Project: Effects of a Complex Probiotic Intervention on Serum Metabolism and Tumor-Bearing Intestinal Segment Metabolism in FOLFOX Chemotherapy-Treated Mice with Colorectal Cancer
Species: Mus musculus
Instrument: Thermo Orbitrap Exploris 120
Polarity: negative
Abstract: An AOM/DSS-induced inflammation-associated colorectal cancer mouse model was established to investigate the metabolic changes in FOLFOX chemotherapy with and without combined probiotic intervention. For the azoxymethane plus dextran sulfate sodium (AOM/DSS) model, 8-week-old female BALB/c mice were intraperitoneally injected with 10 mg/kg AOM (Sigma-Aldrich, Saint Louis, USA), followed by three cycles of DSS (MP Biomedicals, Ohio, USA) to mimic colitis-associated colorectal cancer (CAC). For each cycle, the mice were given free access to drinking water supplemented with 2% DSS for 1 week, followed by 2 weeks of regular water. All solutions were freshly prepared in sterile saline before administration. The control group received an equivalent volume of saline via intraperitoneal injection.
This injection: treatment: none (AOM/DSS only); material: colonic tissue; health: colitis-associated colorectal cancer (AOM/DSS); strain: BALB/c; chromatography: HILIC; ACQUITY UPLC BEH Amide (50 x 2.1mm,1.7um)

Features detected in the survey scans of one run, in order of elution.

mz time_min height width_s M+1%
526.293 1.79 1.2e6 4 -
546.315 1.79 1.0e6 3 24
540.326 1.79 9.2e5 5 -
476.312 1.79 8.6e5 3 25
549.290 1.79 6.2e5 2 -
577.360 1.79 5.1e5 2 -
583.335 1.79 4.8e5 3 -
620.352 1.79 4.6e5 3 -
83.025 1.79 3.0e5 33 -
158.061 1.79 2.4e5 44 -
183.027 1.79 2.3e5 13 -
86.024 1.79 2.0e5 34 -
234.975 1.79 1.7e5 30 -
642.276 1.79 1.3e5 3 -
943.647 1.80 1.2e6 3 -
907.529 1.80 1.1e6 3 45
527.310 1.80 1.1e6 3 -
727.411 1.80 4.7e5 3 -
142.025 1.80 4.6e5 57 -
867.537 1.80 4.3e5 3 62
656.337 1.80 2.3e5 3 -
423.154 1.80 2.0e5 4 -
161.035 1.80 1.9e5 48 -
1166.876 1.80 1.8e5 5 -
655.356 1.80 1.6e5 3 -
560.274 1.81 1.1e6 3 31
725.397 1.81 8.2e5 3 42
485.090 1.81 7.1e5 24 23
547.275 1.81 6.5e5 5 32
967.548 1.81 6.5e5 3 62
98.393 1.81 5.2e5 3 -
473.116 1.81 4.4e5 5 -
654.322 1.81 4.2e5 3 -
88.004 1.81 4.1e5 36 -
563.248 1.81 4.1e5 3 -
983.521 1.81 4.0e5 3 46
193.001 1.81 3.9e5 20 -
843.537 1.81 3.3e5 3 -
152.995 1.81 2.8e5 7 -
98.282 1.81 2.8e5 3 -
993.620 1.81 2.7e5 3 -
562.222 1.81 2.7e5 3 -
484.279 1.81 2.6e5 3 -
1164.861 1.81 2.4e5 3 -
367.098 1.81 2.2e5 32 -
72.009 1.81 2.0e5 38 -
970.524 1.81 1.7e5 6 -
536.230 1.81 1.5e5 3 -
72.993 1.81 1.4e5 42 -
250.144 1.81 1.4e5 35 -
283.255 1.81 1.2e5 4 -
480.279 1.81 1.1e5 11 -
177.990 1.82 9.9e5 26 -
977.586 1.82 9.4e5 3 72
581.319 1.82 4.4e5 3 -
98.618 1.82 4.2e5 3 -
599.498 1.82 3.1e5 38 48
536.334 1.82 3.1e5 3 -
356.170 1.82 2.3e5 11 -
879.499 1.82 1.6e5 3 -
241.216 1.82 1.5e5 49 -
112.040 1.82 1.4e5 30 -
169.061 1.82 1.3e5 7 -
279.028 1.82 1.3e5 5 -
248.033 1.82 1.2e5 9 -
364.123 1.82 1.2e5 9 -
273.065 1.82 1.0e5 19 -
871.528 1.83 1.1e6 3 65
781.499 1.83 9.7e5 3 -
517.281 1.83 9.4e5 3 -
805.499 1.83 9.3e5 3 -
777.382 1.83 7.8e5 3 44
557.318 1.83 5.1e5 3 -
502.292 1.83 5.1e5 3 -
243.134 1.83 4.4e5 3 -
596.286 1.83 3.7e5 3 -
957.626 1.83 3.0e5 3 -
612.259 1.83 2.6e5 3 -
415.305 1.83 2.2e5 49 -
194.056 1.83 1.9e5 52 -
209.044 1.83 1.7e5 28 -
498.290 1.83 9.9e4 5 -
448.281 1.85 1.1e6 3 21
897.570 1.85 1.0e6 2 -
95.280 1.85 6.5e5 3 -
855.499 1.85 5.8e5 4 81
1138.846 1.85 4.4e5 3 -
536.207 1.85 4.1e5 3 -
552.328 1.85 2.9e5 3 -
95.392 1.85 2.7e5 3 -
190.017 1.85 1.9e5 4 -
166.062 1.85 1.8e5 52 -
830.493 1.85 1.7e5 3 -
227.066 1.85 1.5e5 48 -
206.020 1.85 1.5e5 38 -
221.154 1.85 1.5e5 26 -
253.039 1.85 1.1e5 59 -
478.292 1.86 1.2e6 3 25
521.259 1.86 1.0e6 4 28
699.381 1.86 8.5e5 3 -
537.232 1.86 8.1e5 3 -
895.553 1.86 7.9e5 3 -
614.329 1.86 7.7e5 3 31
628.307 1.86 6.4e5 3 -
832.508 1.86 5.4e5 5 -
666.315 1.86 4.7e5 3 -
111.947 1.86 3.3e5 64 -
494.240 1.86 3.3e5 3 -
147.029 1.86 3.0e5 41 -
90.059 1.86 2.9e5 4 -
594.269 1.86 2.8e5 3 -
92.726 1.86 2.6e5 4 -
578.293 1.86 2.6e5 3 -
179.032 1.86 2.5e5 17 -
104.034 1.86 2.1e5 11 -
890.571 1.86 1.9e5 5 -
90.170 1.86 1.3e5 3 -
213.051 1.86 1.2e5 19 -
221.066 1.86 1.0e5 26 -
806.497 1.87 8.4e5 6 -
297.097 1.87 6.9e5 3 -
808.509 1.87 6.3e5 5 -
458.264 1.87 4.8e5 3 -
777.574 1.87 4.1e5 3 59
275.008 1.87 2.6e5 3 -
1037.580 1.87 2.4e5 3 -
616.345 1.87 1.8e5 3 -
236.104 1.87 1.6e5 46 -
270.108 1.87 1.5e5 9 -
83.013 1.87 1.1e5 13 -
108.020 1.88 1.2e6 4 -
782.498 1.88 6.5e5 6 -
250.950 1.88 5.4e5 4 -
261.090 1.88 4.3e5 3 -
779.588 1.88 4.0e5 3 -
258.054 1.88 3.7e5 15 -
109.040 1.88 3.1e5 30 -
233.029 1.88 3.0e5 34 -
757.500 1.88 2.2e5 6 -
95.025 1.88 2.1e5 41 -
641.088 1.88 1.6e5 34 -
793.581 1.88 1.3e5 3 -
113.024 1.88 1.1e5 3 -
200.049 1.88 9.2e4 16 -
664.378 1.89 5.8e5 3 -
452.276 1.89 5.2e5 3 -
831.499 1.89 4.2e5 3 -
784.511 1.89 3.7e5 5 46
759.515 1.89 3.6e5 5 -
508.338 1.89 3.3e5 3 -
158.082 1.89 2.5e5 3 -
413.289 1.89 2.1e5 50 -
666.357 1.89 2.1e5 3 -
198.051 1.89 1.6e5 10 -
324.085 1.89 1.5e5 3 -
92.837 1.89 1.5e5 3 -
218.005 1.89 1.1e5 3 -
157.994 1.89 1.1e5 5 -
171.040 1.90 1.0e6 5 -
568.360 1.90 1.0e6 3 -
790.434 1.90 9.3e5 2 -
807.499 1.90 6.7e5 5 -
853.432 1.90 3.4e5 3 -
121.029 1.90 3.1e5 50 -
321.049 1.90 2.9e5 12 -
127.051 1.90 2.7e5 7 -
241.045 1.90 1.9e5 25 -
172.957 1.90 1.5e5 3 -
284.124 1.90 1.4e5 10 -
704.361 1.91 1.1e6 4 38
578.344 1.91 7.8e5 3 -
488.089 1.91 5.5e5 25 21
325.106 1.91 5.5e5 4 -
419.105 1.91 5.1e5 3 -
969.637 1.91 4.7e5 2 -
760.511 1.91 4.1e5 5 41
366.104 1.91 3.7e5 3 -
441.088 1.91 3.7e5 3 -
506.323 1.91 3.6e5 3 -
809.517 1.91 2.9e5 5 -
289.054 1.91 2.7e5 5 -
350.057 1.91 1.7e5 22 -
174.022 1.91 1.3e5 13 -
303.049 1.92 1.0e6 4 -
573.106 1.92 9.4e5 4 30
530.299 1.92 7.3e5 3 -
571.128 1.92 7.1e5 4 20
300.191 1.92 6.2e5 3 -
305.046 1.92 3.8e5 4 -
825.214 1.92 3.5e5 3 -
730.377 1.92 3.2e5 3 -
758.497 1.92 2.8e5 6 -
841.188 1.92 2.3e5 3 -
612.386 1.92 2.2e5 4 -
308.001 1.92 1.8e5 54 -
625.183 1.93 9.9e5 3 -
352.123 1.93 7.1e5 5 12
363.187 1.93 7.1e5 4 -
620.129 1.93 3.1e5 3 -
281.050 1.93 2.9e5 7 -
